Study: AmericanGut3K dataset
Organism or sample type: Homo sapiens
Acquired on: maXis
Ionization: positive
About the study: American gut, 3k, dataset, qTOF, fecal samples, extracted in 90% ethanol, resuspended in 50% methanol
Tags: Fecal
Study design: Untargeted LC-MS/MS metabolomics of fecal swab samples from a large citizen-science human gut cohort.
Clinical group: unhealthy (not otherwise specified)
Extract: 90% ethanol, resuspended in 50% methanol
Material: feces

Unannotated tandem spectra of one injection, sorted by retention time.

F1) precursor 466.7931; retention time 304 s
BEGIN PEAKS
89.0605 : 103
105.0704 : 32
127.1104 : 36
133.0850 : 106
147.1136 : 44
155.1070 : 42
166.0919 : 57
171.1375 : 999
172.1395 : 145
177.1127 : 48
178.1128 : 41
205.1611 : 58
207.1267 : 32
221.1416 : 55
229.1486 : 39
282.2619 : 32
287.1541 : 47
290.1705 : 36
347.1858 : 98
349.1979 : 32
355.1284 : 47
365.1463 : 32
373.1349 : 38
391.1353 : 40
395.2423 : 44
407.2047 : 102
431.3055 : 32
453.3249 : 33
458.7774 : 89
464.1549 : 35
465.2469 : 42
END PEAKS

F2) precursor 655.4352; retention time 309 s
BEGIN PEAKS
89.0592 : 42
95.0876 : 63
118.0855 : 48
119.0849 : 47
121.0638 : 95
121.1003 : 48
135.1142 : 43
149.1332 : 87
161.1324 : 61
163.1403 : 43
169.0988 : 48
171.1181 : 45
175.1160 : 58
179.1437 : 61
207.1672 : 69
210.1737 : 55
241.1832 : 129
283.1404 : 60
297.2154 : 48
313.2155 : 999
314.2183 : 202
315.1852 : 43
315.2217 : 70
328.2123 : 51
342.2334 : 59
343.1276 : 54
343.2253 : 546
344.1389 : 45
344.2306 : 113
357.1444 : 75
415.2080 : 67
481.1774 : 55
517.2861 : 52
593.2437 : 61
653.2889 : 164
653.3245 : 89
END PEAKS

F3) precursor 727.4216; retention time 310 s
BEGIN PEAKS
105.0734 : 55
117.0709 : 74
119.0842 : 999
121.0655 : 105
127.0401 : 43
129.0497 : 55
130.0784 : 45
135.0787 : 265
137.0603 : 45
137.0862 : 49
165.1562 : 48
177.1129 : 103
197.0921 : 57
199.1734 : 46
222.1450 : 69
243.1672 : 49
281.1382 : 205
282.1426 : 46
295.2051 : 62
298.1761 : 46
313.2163 : 290
314.2302 : 49
354.2635 : 49
373.1406 : 79
405.1715 : 76
411.2016 : 45
413.2654 : 123
414.2706 : 62
415.2105 : 919
416.2158 : 322
416.9927 : 45
693.4138 : 49
705.2861 : 68
707.3127 : 49
724.3127 : 51
725.4292 : 83
END PEAKS

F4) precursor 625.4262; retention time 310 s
BEGIN PEAKS
121.0638 : 140
147.0800 : 44
245.9370 : 31
295.2042 : 52
313.2158 : 612
314.2199 : 98
315.2302 : 41
331.9525 : 33
455.9868 : 33
475.9921 : 34
477.9890 : 40
540.0040 : 74
622.0289 : 999
623.0319 : 278
END PEAKS

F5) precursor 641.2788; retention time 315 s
BEGIN PEAKS
115.0532 : 18
119.0854 : 18
129.0732 : 17
145.0993 : 26
171.1182 : 39
199.1477 : 88
253.2178 : 39
257.1918 : 21
259.1694 : 34
326.2673 : 20
327.2048 : 20
339.1939 : 23
339.2480 : 17
341.1646 : 20
341.2226 : 19
459.2383 : 27
461.2140 : 38
519.2485 : 51
521.2392 : 65
522.2336 : 26
567.2819 : 18
579.2750 : 59
580.2895 : 40
581.2573 : 97
582.2720 : 44
638.4355 : 19
639.2977 : 557
641.2777 : 999
END PEAKS

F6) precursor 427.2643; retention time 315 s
BEGIN PEAKS
93.0668 : 31
116.0197 : 40
117.0885 : 31
123.1164 : 37
241.9934 : 38
249.1845 : 41
254.2467 : 135
255.2380 : 38
277.2170 : 38
285.2423 : 999
286.2475 : 138
287.2513 : 51
310.1994 : 30
365.2096 : 107
366.2117 : 33
408.2523 : 86
409.2423 : 48
424.3145 : 92
425.2520 : 60
425.3062 : 48
427.2584 : 71
END PEAKS

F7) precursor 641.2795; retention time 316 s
BEGIN PEAKS
81.0677 : 49
129.0678 : 53
133.0827 : 81
154.1244 : 41
155.0872 : 66
157.0988 : 41
159.1158 : 42
183.1198 : 59
190.9244 : 46
199.1263 : 57
199.1478 : 231
200.1474 : 87
259.1720 : 105
313.1835 : 80
327.1898 : 42
344.2394 : 46
345.2148 : 137
400.2087 : 47
401.1915 : 97
405.2235 : 42
437.2539 : 74
459.1713 : 42
459.2321 : 81
461.2110 : 79
519.2534 : 118
520.2614 : 106
521.2335 : 92
522.2366 : 42
579.2872 : 222
580.2905 : 91
581.2573 : 215
582.2567 : 60
638.4408 : 59
639.3026 : 999
639.4553 : 44
641.2832 : 950
END PEAKS

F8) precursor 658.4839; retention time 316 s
BEGIN PEAKS
89.0576 : 194
95.0836 : 76
100.0836 : 72
115.0574 : 78
115.0731 : 133
117.0903 : 999
119.0835 : 67
126.0535 : 83
133.0843 : 220
156.1081 : 74
166.0954 : 74
175.1330 : 681
177.1127 : 85
185.1527 : 115
198.1116 : 78
199.1236 : 81
215.1675 : 72
217.1957 : 72
233.1764 : 479
234.1839 : 168
243.1707 : 70
267.1667 : 67
291.2113 : 363
292.2393 : 100
293.1717 : 122
306.2206 : 67
349.1790 : 170
349.2581 : 152
367.2672 : 91
441.7725 : 74
558.2256 : 96
567.2970 : 78
595.3210 : 76
655.3288 : 218
656.3368 : 102
658.4828 : 163
END PEAKS

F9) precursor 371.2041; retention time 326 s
BEGIN PEAKS
89.0579 : 33
91.0511 : 39
119.0838 : 54
135.0585 : 31
149.1207 : 24
178.1121 : 25
191.0976 : 49
191.1806 : 36
227.1833 : 26
229.1216 : 29
249.1268 : 38
251.2002 : 23
266.9915 : 35
281.2255 : 31
282.2826 : 31
284.1567 : 25
291.1086 : 39
311.2287 : 44
321.6887 : 26
327.2037 : 38
328.2185 : 30
329.1974 : 25
329.2412 : 28
342.0586 : 21
345.1956 : 35
347.2026 : 30
347.2291 : 30
351.2293 : 31
369.2161 : 44
369.2583 : 46
369.2966 : 25
371.2010 : 999
END PEAKS

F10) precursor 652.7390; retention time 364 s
BEGIN PEAKS
85.0998 : 136
87.0412 : 308
89.0583 : 561
102.0688 : 185
117.0906 : 189
121.0636 : 132
133.0847 : 933
155.1007 : 158
165.0872 : 148
166.0906 : 349
171.1366 : 177
177.1118 : 738
179.1209 : 150
188.1064 : 187
199.0985 : 189
199.1712 : 427
210.1197 : 167
221.1397 : 335
247.2019 : 230
265.1671 : 228
291.2323 : 195
309.1841 : 154
311.2022 : 199
314.8789 : 144
333.2170 : 191
355.2245 : 179
451.2323 : 220
531.3004 : 173
645.4065 : 165
646.7297 : 160
647.3946 : 277
650.4288 : 183
650.7498 : 288
651.0903 : 450
652.7324 : 999
END PEAKS

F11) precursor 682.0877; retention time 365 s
BEGIN PEAKS
85.0995 : 175
87.0419 : 215
89.0580 : 546
117.0899 : 113
121.0619 : 105
124.0798 : 121
133.0835 : 999
146.0938 : 169
155.0973 : 121
165.0922 : 87
166.0878 : 142
177.1121 : 526
178.1185 : 87
199.1259 : 138
210.1156 : 92
221.1391 : 259
243.1538 : 139
247.2068 : 152
254.1468 : 87
265.1670 : 107
272.8276 : 88
276.1565 : 129
291.2328 : 290
331.1772 : 92
407.2057 : 107
451.2332 : 154
495.2501 : 129
674.4274 : 101
674.7538 : 150
676.0754 : 158
676.4180 : 95
678.4095 : 138
679.4461 : 123
680.0981 : 471
680.4365 : 577
682.0867 : 883
END PEAKS

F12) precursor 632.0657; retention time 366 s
BEGIN PEAKS
80.0536 : 138
85.0998 : 110
87.0423 : 154
89.0584 : 703
102.0663 : 167
117.0901 : 105
121.0645 : 224
124.0806 : 191
127.1469 : 119
133.0852 : 999
134.0889 : 82
146.0930 : 74
147.0822 : 90
155.1003 : 152
165.0925 : 134
166.0902 : 121
168.1073 : 105
175.0955 : 75
177.1124 : 687
188.1054 : 90
199.1244 : 243
199.1697 : 77
210.1169 : 82
212.1363 : 75
221.1395 : 355
232.1316 : 78
243.1497 : 137
247.2052 : 180
265.1657 : 148
291.2318 : 186
309.1883 : 112
311.2021 : 79
407.2035 : 138
495.2573 : 116
629.3799 : 102
629.4224 : 121
END PEAKS

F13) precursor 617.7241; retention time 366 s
BEGIN PEAKS
80.0530 : 91
85.0998 : 208
87.0425 : 149
89.0582 : 703
102.0668 : 175
117.0895 : 108
121.0633 : 205
124.0805 : 228
127.1474 : 132
131.0687 : 86
133.0851 : 999
144.0766 : 95
146.0927 : 168
155.0995 : 270
165.0906 : 139
166.0917 : 119
168.1064 : 139
177.1121 : 737
188.1023 : 80
190.1200 : 83
199.1257 : 169
210.1190 : 94
212.1324 : 66
221.1376 : 361
232.1293 : 82
243.1530 : 160
247.2052 : 136
254.1440 : 80
265.1653 : 157
291.2303 : 194
309.1899 : 77
333.2151 : 72
407.2065 : 77
451.2294 : 77
540.0036 : 72
615.3831 : 65
END PEAKS

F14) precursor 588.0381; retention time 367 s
BEGIN PEAKS
85.0990 : 265
87.0424 : 213
89.0580 : 932
102.0667 : 180
117.0900 : 88
121.0642 : 244
124.0801 : 212
127.1475 : 152
131.0695 : 118
133.0851 : 999
134.0874 : 78
144.0767 : 85
146.0931 : 229
147.0805 : 100
155.0990 : 320
165.0907 : 154
166.0914 : 127
168.1081 : 108
177.1118 : 810
178.1165 : 89
188.1035 : 87
190.1209 : 124
199.1259 : 240
209.1161 : 109
210.1158 : 86
221.1380 : 300
227.1988 : 83
229.1958 : 105
243.1503 : 128
247.2060 : 149
265.1634 : 81
291.2311 : 195
407.2045 : 83
451.2312 : 112
495.2574 : 101
585.3546 : 159
END PEAKS

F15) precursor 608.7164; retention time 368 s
BEGIN PEAKS
85.0992 : 183
87.0424 : 204
89.0583 : 997
102.0666 : 173
117.0906 : 103
121.0644 : 298
124.0808 : 196
127.1467 : 157
131.0694 : 100
133.0854 : 999
144.0748 : 192
146.0924 : 122
155.0990 : 202
165.0901 : 207
166.0906 : 191
168.1051 : 117
177.1114 : 765
188.1021 : 182
199.1241 : 181
210.1146 : 215
221.1388 : 350
227.2002 : 102
229.1959 : 104
232.1257 : 136
243.1512 : 150
247.2030 : 244
254.1430 : 127
291.2308 : 210
311.1996 : 107
333.2149 : 98
407.2016 : 99
451.2313 : 104
495.2588 : 103
602.6998 : 105
606.7141 : 119
607.0649 : 109
END PEAKS

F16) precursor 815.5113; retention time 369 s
BEGIN PEAKS
85.1003 : 56
87.0427 : 97
89.0583 : 427
117.0901 : 93
121.0641 : 80
124.0806 : 104
133.0850 : 619
144.0771 : 52
165.0899 : 74
166.0905 : 60
175.0961 : 88
177.1130 : 312
188.1019 : 49
199.1254 : 63
210.1218 : 48
221.1369 : 158
227.2008 : 381
228.2060 : 48
243.1525 : 151
247.2052 : 168
265.1653 : 156
291.2324 : 203
309.1918 : 85
335.2554 : 66
407.2030 : 60
451.2302 : 62
495.2572 : 65
772.4302 : 47
804.4921 : 55
805.0005 : 60
811.5393 : 187
812.0297 : 46
812.5427 : 73
813.0114 : 957
813.3809 : 44
813.5162 : 999
END PEAKS

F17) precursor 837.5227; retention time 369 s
BEGIN PEAKS
80.0536 : 45
85.1028 : 63
87.0415 : 71
89.0583 : 336
117.0872 : 57
121.0637 : 55
124.0803 : 72
131.0687 : 72
133.0846 : 417
134.0904 : 38
144.0792 : 51
147.0792 : 36
166.0904 : 69
175.0985 : 108
177.1123 : 293
199.1263 : 53
212.1309 : 44
221.1388 : 118
227.2009 : 574
228.2041 : 81
243.1505 : 43
247.2057 : 196
265.1658 : 102
291.2324 : 162
292.2380 : 41
309.1892 : 56
335.2595 : 53
353.2129 : 50
407.2032 : 41
826.5179 : 36
833.5626 : 36
834.0432 : 36
834.4968 : 55
834.5803 : 310
835.0227 : 999
835.5255 : 900
END PEAKS

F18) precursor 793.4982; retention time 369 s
BEGIN PEAKS
85.1003 : 41
87.0428 : 77
89.0582 : 270
121.0642 : 57
124.0805 : 37
127.1461 : 32
131.0697 : 66
133.0854 : 367
144.0759 : 42
165.0920 : 34
175.0979 : 57
177.1128 : 196
199.1268 : 61
221.1371 : 121
227.2010 : 999
228.2043 : 162
243.1515 : 83
247.2046 : 107
265.1641 : 83
291.2321 : 107
309.1945 : 43
451.2341 : 41
773.5254 : 39
774.5306 : 34
782.4909 : 31
790.5519 : 482
790.9985 : 482
791.4990 : 495
791.5536 : 283
END PEAKS

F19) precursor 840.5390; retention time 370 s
BEGIN PEAKS
89.0595 : 14
133.0849 : 16
227.2014 : 23
228.2054 : 16
639.3549 : 23
836.5881 : 16
837.5037 : 53
838.0048 : 38
838.5042 : 29
839.0081 : 13
840.5394 : 999
END PEAKS

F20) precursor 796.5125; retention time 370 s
BEGIN PEAKS
89.0588 : 20
133.0856 : 28
177.1102 : 15
221.1379 : 13
227.2019 : 18
228.2037 : 18
595.3300 : 26
792.5574 : 19
793.4769 : 67
793.9790 : 50
794.4792 : 29
794.9837 : 14
796.5126 : 999
END PEAKS

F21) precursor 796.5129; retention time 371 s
BEGIN PEAKS
89.0585 : 14
133.0860 : 17
227.2003 : 22
228.2050 : 15
595.3301 : 26
792.5584 : 23
793.4783 : 32
793.9817 : 21
796.5128 : 999
END PEAKS

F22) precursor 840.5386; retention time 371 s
BEGIN PEAKS
89.0588 : 17
133.0851 : 25
227.2006 : 35
228.2035 : 22
639.3535 : 23
836.5835 : 22
837.5044 : 20
840.5388 : 999
END PEAKS

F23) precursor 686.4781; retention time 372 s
BEGIN PEAKS
89.0584 : 59
133.0853 : 75
177.1118 : 51
227.2010 : 999
228.2043 : 146
686.4785 : 50
END PEAKS

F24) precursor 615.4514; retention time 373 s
BEGIN PEAKS
89.0584 : 56
133.0854 : 59
227.2009 : 999
228.2043 : 151
597.4219 : 146
598.4237 : 44
615.4509 : 146
END PEAKS

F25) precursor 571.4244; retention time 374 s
BEGIN PEAKS
89.0583 : 37
133.0855 : 58
177.1117 : 37
227.2007 : 999
228.2042 : 165
553.3951 : 214
554.3994 : 65
571.4241 : 145
END PEAKS

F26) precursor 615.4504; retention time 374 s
BEGIN PEAKS
89.0582 : 48
133.0852 : 59
227.2007 : 999
228.2041 : 170
597.4212 : 120
598.4239 : 41
615.4511 : 143
END PEAKS

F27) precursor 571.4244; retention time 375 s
BEGIN PEAKS
89.0585 : 38
133.0854 : 48
227.2008 : 999
228.2040 : 159
553.3955 : 159
554.3994 : 49
571.4252 : 104
END PEAKS

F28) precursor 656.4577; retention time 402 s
BEGIN PEAKS
87.0429 : 201
89.0581 : 40
124.0798 : 37
133.0871 : 116
155.1012 : 37
177.1111 : 36
221.1412 : 42
227.2007 : 999
228.2023 : 162
229.2076 : 31
417.3017 : 32
597.3571 : 35
653.3298 : 35
653.3975 : 55
654.3969 : 53
656.4612 : 790
END PEAKS

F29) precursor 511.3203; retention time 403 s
BEGIN PEAKS
89.0580 : 72
133.0847 : 58
175.1357 : 30
177.1142 : 33
211.2059 : 27
227.2001 : 815
228.2042 : 95
232.1308 : 28
255.2322 : 628
256.2350 : 117
465.3517 : 43
500.3265 : 33
508.8347 : 27
511.3179 : 999
END PEAKS

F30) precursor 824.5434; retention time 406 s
BEGIN PEAKS
255.2309 : 26
256.2350 : 19
595.3288 : 20
820.5883 : 22
824.5439 : 999
END PEAKS

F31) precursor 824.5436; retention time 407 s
BEGIN PEAKS
255.2310 : 27
256.2354 : 26
595.3314 : 22
820.5924 : 23
824.5431 : 999
END PEAKS

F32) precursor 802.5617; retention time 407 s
BEGIN PEAKS
89.0583 : 59
133.0852 : 74
177.1116 : 41
255.2322 : 999
256.2351 : 147
802.5648 : 61
END PEAKS

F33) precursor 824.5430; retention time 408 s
BEGIN PEAKS
255.2334 : 25
256.2354 : 21
257.2383 : 16
595.3273 : 18
820.5946 : 18
824.5436 : 999
END PEAKS

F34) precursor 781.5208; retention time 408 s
BEGIN PEAKS
779.5135 : 999
781.5204 : 107
END PEAKS

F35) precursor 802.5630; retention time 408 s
BEGIN PEAKS
89.0589 : 76
133.0847 : 77
177.1116 : 42
255.2321 : 999
256.2352 : 150
387.3079 : 32
802.5630 : 77
END PEAKS

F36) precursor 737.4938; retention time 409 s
BEGIN PEAKS
735.4872 : 999
737.4930 : 105
END PEAKS

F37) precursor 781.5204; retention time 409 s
BEGIN PEAKS
779.5138 : 999
781.5211 : 110
END PEAKS

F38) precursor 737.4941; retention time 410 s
BEGIN PEAKS
735.4875 : 999
737.4937 : 102
END PEAKS

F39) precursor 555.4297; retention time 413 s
BEGIN PEAKS
255.2321 : 999
256.2353 : 182
537.3989 : 166
538.4028 : 55
555.4285 : 69
END PEAKS

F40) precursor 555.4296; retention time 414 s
BEGIN PEAKS
255.2323 : 999
256.2357 : 165
537.4010 : 169
538.4026 : 59
555.4296 : 81
END PEAKS
